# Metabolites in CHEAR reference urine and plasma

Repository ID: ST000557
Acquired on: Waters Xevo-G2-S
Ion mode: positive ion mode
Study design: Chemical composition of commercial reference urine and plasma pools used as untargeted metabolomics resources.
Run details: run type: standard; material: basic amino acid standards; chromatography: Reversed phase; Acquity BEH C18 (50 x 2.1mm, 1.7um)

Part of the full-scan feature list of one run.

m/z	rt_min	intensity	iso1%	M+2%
203.060	3.32	3.8e2	-	-
194.523	3.32	3.5e2	-	-
327.992	3.32	3.1e2	-	-
275.062	3.33	7.8e2	-	-
271.045	3.33	6.4e2	-	-
569.080	3.33	6.1e2	-	-
102.028	3.33	5.5e2	-	-
184.036	3.33	4.5e2	-	-
260.029	3.33	2.7e2	-	-
353.991	3.33	2.3e2	-	-
174.957	3.33	2.0e2	-	-
110.021	3.35	5.6e2	-	-
230.140	3.35	4.1e2	-	-
139.990	3.37	6.8e2	-	-
172.117	3.37	5.8e2	-	-
288.914	3.37	2.8e2	-	-
154.055	3.37	2.6e2	-	-
582.118	3.37	2.6e2	-	-
172.964	3.37	2.5e2	-	-
160.087	3.38	6.5e2	-	-
585.049	3.38	4.6e2	-	-
413.094	3.38	4.6e2	-	-
239.040	3.38	4.0e2	-	-
276.035	3.38	2.9e2	-	-
140.067	3.38	2.8e2	-	-
186.538	3.40	9.8e2	-	-
118.090	3.40	7.1e2	-	-
221.022	3.40	5.3e2	-	-
327.973	3.40	5.2e2	-	-
195.538	3.40	4.6e2	-	-
111.018	3.40	2.7e2	-	-
186.024	3.40	1.8e2	-	-
351.983	3.40	1.5e2	-	-
254.053	3.42	6.6e2	-	-
186.544	3.42	6.3e2	-	-
141.958	3.42	5.3e2	-	-
399.023	3.42	4.8e2	-	-
297.040	3.42	3.8e2	-	-
159.965	3.42	2.1e2	-	-
182.998	3.44	7.6e2	-	-
81.524	3.44	6.1e2	-	-
102.535	3.44	4.8e2	-	-
541.077	3.44	3.4e2	-	-
104.111	3.44	3.3e2	-	-
102.043	3.44	2.6e2	-	-
184.974	3.44	1.6e2	-	-
372.052	3.46	5.9e2	-	-
255.940	3.46	4.5e2	-	-
273.044	3.46	3.6e2	-	-
220.928	3.46	3.1e2	-	-
301.068	3.46	2.4e2	-	-
390.042	3.46	2.3e2	-	-
154.988	3.46	2.3e2	-	-
155.073	3.46	2.1e2	-	-
523.087	3.47	4.5e2	-	-
291.037	3.47	2.5e2	-	-
138.989	3.47	1.9e2	-	-
217.104	3.47	1.9e2	-	-
350.982	3.49	8.0e2	-	-
272.037	3.49	7.3e2	-	-
229.153	3.49	5.1e2	-	-
184.988	3.49	4.3e2	-	-
547.071	3.49	4.1e2	-	-
364.023	3.49	3.8e2	-	-
586.055	3.49	2.5e2	-	-
501.074	3.49	2.4e2	-	-
171.146	3.49	2.3e2	-	-
291.013	3.49	2.3e2	-	-
158.969	3.51	7.8e2	-	-
547.103	3.51	3.4e2	-	-
97.992	3.51	1.8e2	-	-
275.045	3.52	9.6e2	-	-
186.953	3.52	7.8e2	-	-
270.017	3.52	7.7e2	-	-
372.061	3.52	6.2e2	-	-
238.042	3.52	4.8e2	-	-
377.039	3.52	3.8e2	-	-
413.098	3.52	3.7e2	-	-
239.069	3.52	3.1e2	-	-
585.076	3.52	2.6e2	-	-
327.959	3.52	2.4e2	-	-
858.092	3.52	2.0e2	-	-
501.091	3.54	8.0e2	-	-
585.033	3.54	6.5e2	-	-
312.018	3.54	5.9e2	-	-
276.045	3.54	5.7e2	-	-
172.107	3.54	5.7e2	-	-
184.031	3.54	4.5e2	-	-
525.124	3.54	3.2e2	-	-
158.004	3.54	2.5e2	-	-
143.996	3.56	8.0e2	-	-
172.953	3.56	4.2e2	-	-
171.992	3.56	3.3e2	-	-
601.043	3.58	1.7e2	-	-
569.072	3.59	6.0e2	-	-
292.022	3.59	5.9e2	-	-
272.032	3.59	5.1e2	-	-
272.020	3.59	3.6e2	-	-
194.130	3.59	2.7e2	-	-
221.025	3.61	4.1e2	-	-
